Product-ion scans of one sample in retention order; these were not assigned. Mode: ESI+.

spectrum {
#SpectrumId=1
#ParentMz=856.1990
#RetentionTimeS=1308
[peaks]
<73.048, 339>
<343.016, 239>
<355.071, 531>
<356.073, 480>
<357.069, 691>
<358.068, 613>
<371.103, 313>
<372.100, 334>
<373.099, 378>
<374.101, 270>
<432.091, 243>
<441.296, 475>
<447.118, 281>
<853.248, 638>
<854.242, 332>
<856.207, 10000>
}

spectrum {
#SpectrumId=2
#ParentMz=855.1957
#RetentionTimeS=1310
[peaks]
<73.047, 331>
<223.065, 399>
<281.051, 266>
<299.061, 301>
<355.070, 984>
<356.071, 858>
<357.068, 1065>
<358.069, 377>
<371.101, 627>
<372.104, 480>
<373.100, 851>
<374.100, 241>
<429.089, 223>
<430.090, 243>
<431.088, 349>
<445.120, 253>
<446.120, 253>
<447.117, 303>
<818.210, 260>
<852.249, 837>
<853.249, 701>
<855.205, 10000>
}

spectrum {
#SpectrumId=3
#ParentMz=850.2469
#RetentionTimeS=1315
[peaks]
<73.047, 1600>
<149.045, 702>
<223.064, 2321>
<281.051, 1636>
<297.084, 1625>
<299.062, 1681>
<341.018, 1384>
<355.070, 10000>
<356.071, 3110>
<357.068, 1433>
<359.029, 1804>
<371.102, 6704>
<372.102, 2074>
<373.099, 1174>
<429.089, 2754>
<430.089, 1087>
<445.122, 3535>
<446.122, 1143>
<447.120, 831>
<519.137, 687>
<815.212, 684>
<850.250, 3130>
}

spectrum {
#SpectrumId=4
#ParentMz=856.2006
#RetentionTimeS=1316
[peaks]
<73.047, 190>
<223.065, 161>
<224.063, 143>
<355.071, 548>
<356.070, 401>
<357.070, 722>
<358.069, 301>
<361.028, 185>
<371.099, 221>
<372.104, 362>
<373.102, 487>
<374.104, 293>
<431.087, 170>
<432.089, 171>
<445.122, 147>
<446.122, 173>
<447.117, 212>
<448.120, 202>
<818.218, 154>
<853.250, 715>
<854.248, 509>
<856.208, 10000>
}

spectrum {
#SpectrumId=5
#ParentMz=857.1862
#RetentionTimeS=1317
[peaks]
<855.206, 10000>
}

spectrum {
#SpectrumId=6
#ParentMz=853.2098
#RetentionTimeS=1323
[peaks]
<73.047, 1412>
<149.044, 1144>
<223.064, 3083>
<281.052, 2026>
<297.083, 1187>
<299.062, 1837>
<341.018, 1292>
<355.070, 10000>
<356.070, 4526>
<357.067, 3103>
<359.030, 2512>
<371.101, 7812>
<372.102, 3574>
<373.099, 1945>
<429.088, 3635>
<430.088, 1047>
<431.086, 1157>
<445.120, 3362>
<446.118, 1470>
<447.116, 1213>
<850.247, 2047>
<851.248, 2191>
}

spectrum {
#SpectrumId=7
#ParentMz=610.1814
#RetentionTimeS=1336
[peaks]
<73.047, 9009>
<91.057, 1859>
<147.065, 1642>
<149.045, 2397>
<167.055, 1028>
<221.085, 1960>
<223.064, 2424>
<225.042, 1276>
<239.095, 2400>
<266.999, 2181>
<281.052, 3906>
<282.052, 971>
<285.009, 2517>
<297.082, 2522>
<299.061, 3796>
<300.063, 1175>
<355.070, 10000>
<356.071, 3064>
<357.068, 1792>
<371.100, 1199>
<373.082, 1127>
<610.183, 8955>
}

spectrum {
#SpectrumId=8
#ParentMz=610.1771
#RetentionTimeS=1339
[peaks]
<73.047, 8301>
<91.057, 1768>
<147.066, 1460>
<149.045, 2610>
<167.055, 1102>
<221.085, 2255>
<223.064, 1649>
<225.043, 1032>
<239.095, 2139>
<267.000, 2090>
<281.051, 2773>
<285.010, 2318>
<297.085, 818>
<299.063, 3577>
<300.063, 842>
<355.071, 8950>
<356.071, 3245>
<357.068, 1733>
<373.082, 722>
<400.988, 932>
<418.996, 1064>
<610.184, 10000>
}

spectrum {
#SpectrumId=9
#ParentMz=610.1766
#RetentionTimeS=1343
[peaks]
<73.047, 8071>
<91.057, 2194>
<147.065, 1902>
<149.045, 2529>
<167.056, 1084>
<221.085, 2739>
<239.095, 1886>
<267.000, 1554>
<281.051, 2101>
<285.010, 1896>
<286.013, 517>
<299.061, 2175>
<300.064, 626>
<355.070, 8242>
<356.072, 2496>
<357.069, 1667>
<373.082, 684>
<400.984, 880>
<415.037, 659>
<418.994, 1115>
<577.125, 880>
<610.183, 10000>
}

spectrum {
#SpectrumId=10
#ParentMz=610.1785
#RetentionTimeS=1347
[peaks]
<73.047, 8901>
<91.057, 2040>
<147.066, 1692>
<149.045, 2417>
<167.056, 1063>
<221.084, 2598>
<239.095, 1744>
<267.001, 1934>
<281.051, 1592>
<285.009, 1998>
<286.010, 652>
<299.061, 2428>
<300.063, 593>
<355.070, 8599>
<356.070, 2440>
<357.067, 1771>
<373.080, 777>
<400.986, 1092>
<415.036, 643>
<418.996, 760>
<577.127, 822>
<610.185, 10000>
}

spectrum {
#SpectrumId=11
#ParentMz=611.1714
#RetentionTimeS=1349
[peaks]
<73.047, 8781>
<74.047, 629>
<91.057, 2250>
<147.066, 1898>
<149.045, 2770>
<167.056, 1121>
<221.084, 2627>
<239.095, 2114>
<267.000, 1815>
<268.000, 607>
<281.051, 1749>
<285.010, 1868>
<299.062, 2210>
<355.071, 10000>
<356.072, 3033>
<357.067, 2068>
<400.987, 697>
<415.036, 709>
<416.034, 613>
<418.999, 988>
<577.128, 888>
<578.126, 784>
}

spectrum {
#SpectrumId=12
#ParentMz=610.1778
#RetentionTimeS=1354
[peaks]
<73.047, 8130>
<91.058, 2001>
<147.066, 1870>
<149.045, 2891>
<167.057, 1155>
<221.084, 2739>
<239.096, 1866>
<240.096, 603>
<267.000, 1608>
<281.051, 1625>
<285.009, 1927>
<299.062, 2275>
<300.063, 830>
<344.978, 566>
<355.070, 8843>
<356.071, 2698>
<357.068, 1654>
<373.083, 636>
<400.986, 1053>
<418.995, 1194>
<577.128, 984>
<610.186, 10000>
}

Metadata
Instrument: impact II
Preparation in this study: Standard mixture and urine analysed by reversed-phase LC, positive electrospray ionization, Bruker impact II QTOF, data-dependent acquisition; high and low sample amounts, triplicate injections.
Sample: method: reversed-phase, positive mode; dose: High concentration; run type: standard; material: standard mixture of 134 endogenous metabolites
Project: MetaboLights MTBLS1572 - GNPS Comparison of Full-Scan, Data-Dependent, and Data-Independent Acquisition Modes in Liquid Chromatography-Mass Spectrometry Based Untargeted Metabolomics.
Accession: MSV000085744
